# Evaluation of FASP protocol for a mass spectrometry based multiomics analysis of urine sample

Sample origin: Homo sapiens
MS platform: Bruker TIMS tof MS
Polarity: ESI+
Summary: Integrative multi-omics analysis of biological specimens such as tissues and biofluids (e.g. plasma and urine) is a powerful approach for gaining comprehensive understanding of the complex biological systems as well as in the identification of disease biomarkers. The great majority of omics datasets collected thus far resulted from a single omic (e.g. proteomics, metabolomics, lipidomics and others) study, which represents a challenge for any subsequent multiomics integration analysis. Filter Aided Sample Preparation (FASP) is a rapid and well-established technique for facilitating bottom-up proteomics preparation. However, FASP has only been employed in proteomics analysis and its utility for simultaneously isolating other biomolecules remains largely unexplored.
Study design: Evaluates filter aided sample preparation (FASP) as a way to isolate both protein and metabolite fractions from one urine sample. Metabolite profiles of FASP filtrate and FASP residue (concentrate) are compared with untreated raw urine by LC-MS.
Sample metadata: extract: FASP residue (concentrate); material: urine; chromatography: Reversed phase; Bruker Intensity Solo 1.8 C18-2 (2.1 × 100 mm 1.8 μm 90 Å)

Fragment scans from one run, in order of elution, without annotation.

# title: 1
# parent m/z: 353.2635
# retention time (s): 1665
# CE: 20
Mz=43.058 int=999
Mz=45.032 int=807
Mz=73.029 int=890
Mz=73.038 int=137
Mz=176.842 int=123
Mz=180.907 int=123
Mz=211.970 int=123
Mz=325.223 int=123

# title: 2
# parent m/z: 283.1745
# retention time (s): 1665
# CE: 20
Mz=44.014 int=351
Mz=45.033 int=999
Mz=46.072 int=282
Mz=70.956 int=183
Mz=117.249 int=45
Mz=123.013 int=89
Mz=126.454 int=45
Mz=196.237 int=45
Mz=214.253 int=45
Mz=271.134 int=45

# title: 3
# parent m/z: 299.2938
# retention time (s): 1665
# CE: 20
Mz=41.037 int=580
Mz=45.034 int=999
Mz=45.046 int=370
Mz=57.069 int=854
Mz=60.078 int=741
Mz=64.902 int=145
Mz=69.070 int=644
Mz=120.952 int=838
Mz=211.913 int=338
Mz=241.953 int=338
Mz=255.135 int=145
Mz=299.296 int=532

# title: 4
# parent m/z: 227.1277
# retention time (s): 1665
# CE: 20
Mz=43.054 int=856
Mz=45.032 int=793
Mz=46.065 int=999
Mz=55.053 int=698

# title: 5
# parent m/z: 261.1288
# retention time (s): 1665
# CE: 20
Mz=141.935 int=999
Mz=159.946 int=618
Mz=164.016 int=854
Mz=189.847 int=164
Mz=191.051 int=618
Mz=211.001 int=164
Mz=256.875 int=164
Mz=261.132 int=890

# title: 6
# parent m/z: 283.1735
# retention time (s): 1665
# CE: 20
Mz=44.013 int=318
Mz=44.057 int=192
Mz=45.033 int=999
Mz=57.069 int=335
Mz=60.402 int=49
Mz=60.757 int=192
Mz=93.755 int=49
Mz=122.116 int=77
Mz=133.085 int=280
Mz=204.059 int=49

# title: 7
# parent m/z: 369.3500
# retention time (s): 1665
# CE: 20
Mz=55.055 int=802
Mz=57.069 int=491
Mz=89.058 int=999
Mz=129.173 int=147
Mz=140.186 int=147
Mz=158.800 int=147
Mz=165.088 int=770
Mz=177.899 int=753
Mz=227.125 int=884
Mz=229.879 int=573
Mz=246.071 int=147
Mz=329.906 int=147

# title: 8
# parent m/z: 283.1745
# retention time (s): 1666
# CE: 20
Mz=41.038 int=230
Mz=43.018 int=348
Mz=43.054 int=379
Mz=44.058 int=264
Mz=45.033 int=999
Mz=46.068 int=329
Mz=53.038 int=191
Mz=55.054 int=256
Mz=57.070 int=356
Mz=71.049 int=157
Mz=71.057 int=54
Mz=83.093 int=69
Mz=87.997 int=34
Mz=89.059 int=230
Mz=133.096 int=122
Mz=138.986 int=96
Mz=177.110 int=149
Mz=199.045 int=126
Mz=203.529 int=34
Mz=247.246 int=77

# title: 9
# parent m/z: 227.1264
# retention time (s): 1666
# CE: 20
Mz=43.017 int=620
Mz=44.126 int=95
Mz=44.749 int=95
Mz=57.071 int=999
Mz=81.300 int=95
Mz=134.482 int=95

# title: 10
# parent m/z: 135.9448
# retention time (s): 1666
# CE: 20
Mz=42.046 int=173
Mz=43.018 int=999
Mz=56.965 int=999
Mz=123.405 int=173

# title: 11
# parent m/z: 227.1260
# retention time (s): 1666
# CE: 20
Mz=44.057 int=999
Mz=55.053 int=874
Mz=64.940 int=187
Mz=211.984 int=187

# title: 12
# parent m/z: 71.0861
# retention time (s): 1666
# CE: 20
Mz=55.935 int=999
Mz=58.223 int=136
